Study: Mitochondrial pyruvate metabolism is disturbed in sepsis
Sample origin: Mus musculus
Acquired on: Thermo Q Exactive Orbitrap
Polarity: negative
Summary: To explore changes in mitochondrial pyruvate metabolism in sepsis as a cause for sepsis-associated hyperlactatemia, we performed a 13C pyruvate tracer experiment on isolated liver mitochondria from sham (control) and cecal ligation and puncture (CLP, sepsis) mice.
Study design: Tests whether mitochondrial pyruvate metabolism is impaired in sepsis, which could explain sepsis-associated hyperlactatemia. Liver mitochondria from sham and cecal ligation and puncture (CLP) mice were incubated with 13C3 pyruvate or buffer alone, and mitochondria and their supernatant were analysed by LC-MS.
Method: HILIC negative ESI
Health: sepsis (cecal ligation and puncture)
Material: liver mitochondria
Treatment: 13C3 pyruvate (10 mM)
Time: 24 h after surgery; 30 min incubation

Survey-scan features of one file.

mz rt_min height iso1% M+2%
155.002 11.31 8.3e6 - -
245.114 11.31 4.4e6 11 -
234.134 11.31 1.5e6 - -
302.232 11.32 1.0e6 20 -
145.062 11.37 7.7e5 - -
309.108 11.37 7.5e5 - -
114.020 11.38 7.3e5 - -
87.045 11.42 1.1e7 - -
127.001 11.42 1.8e6 - -
204.087 11.44 1.3e7 - -
347.038 11.45 2.9e6 - -
155.002 11.46 8.3e6 - -
362.049 11.46 1.4e6 14 -
205.091 11.47 1.3e6 - -
188.093 11.49 2.0e6 - -
114.934 11.49 1.2e6 - -
158.046 11.50 9.9e5 - -
88.004 11.50 6.1e5 - -
87.045 11.54 1.5e7 - -
155.035 11.56 7.4e5 - -
161.046 11.57 6.7e6 - -
115.040 11.57 5.4e6 - -
170.082 11.57 2.8e6 - -
117.929 11.57 2.7e6 - -
142.020 11.57 1.1e6 - -
223.020 11.57 1.1e6 - -
147.030 11.57 5.2e5 - -
130.944 11.58 1.2e7 - -
213.038 11.59 6.4e5 - -
156.067 11.60 1.3e6 - -
99.009 11.61 2.9e6 5 -
203.056 11.61 2.7e6 - -
229.155 11.63 1.5e7 - -
142.051 11.63 1.7e6 - -
118.927 11.63 7.5e5 - -
155.035 11.63 7.2e5 - -
94.981 11.64 2.4e6 - -
212.075 11.66 7.8e6 - -
230.158 11.66 1.7e6 - -
202.072 11.67 8.6e6 - -
155.035 11.69 7.9e5 - -
100.934 11.70 8.5e6 - -
119.035 11.70 4.8e6 - -
166.087 11.71 2.9e6 11 -
155.002 11.72 7.8e6 - -
160.062 11.74 1.2e6 - -
184.061 11.78 3.5e6 - -
202.072 11.79 1.2e7 - -
168.067 11.80 9.5e5 - -
352.156 11.83 5.0e6 6 -
259.129 11.84 7.2e6 12 -
214.032 11.84 7.5e5 - -
211.022 11.84 6.5e5 - -
390.230 11.89 7.4e5 19 -
225.038 11.89 5.5e5 - -
183.027 11.92 3.8e6 - -
185.045 11.92 9.2e5 - -
300.105 11.94 5.4e5 - -
89.016 11.95 8.0e5 - -
155.002 11.96 8.0e6 - -
172.958 11.96 3.3e6 - -
200.165 11.96 2.2e6 13 -
123.045 11.96 7.5e5 - -
186.973 11.96 7.0e5 - -
111.045 11.96 6.0e5 - -
141.019 11.96 5.6e5 - -
129.056 11.97 6.3e6 - -
233.102 11.97 5.3e5 - -
353.160 12.02 6.6e5 - -
227.041 12.02 5.8e5 - -
87.009 12.04 1.5e7 - -
103.031 12.04 1.8e6 - -
212.075 12.07 1.0e7 - -
129.056 12.07 6.3e6 - -
171.066 12.08 2.4e6 9 -
105.038 12.09 1.3e6 - -
261.127 12.11 3.0e6 - -
161.046 12.17 6.8e6 - -
195.060 12.17 1.0e6 - -
116.035 12.17 9.8e5 - -
147.030 12.17 5.9e5 - -
234.098 12.22 2.1e6 11 -
189.077 12.22 1.5e6 - -
220.082 12.22 1.1e6 - -
116.921 12.23 3.3e6 - -
212.075 12.24 1.0e7 - -
187.061 12.27 2.8e6 - -
99.045 12.28 1.1e6 - -
280.158 12.28 7.9e5 - -
212.075 12.34 1.0e7 - -
300.191 12.34 6.9e5 - -
130.944 12.35 1.3e7 - -
218.139 12.35 7.3e6 - -
114.092 12.35 1.9e6 - -
147.066 12.36 1.6e6 - -
346.045 12.38 5.2e5 - -
78.959 12.38 5.2e5 - -
212.075 12.39 1.1e7 - -
694.122 12.40 1.4e6 - -
715.100 12.40 9.2e5 - -
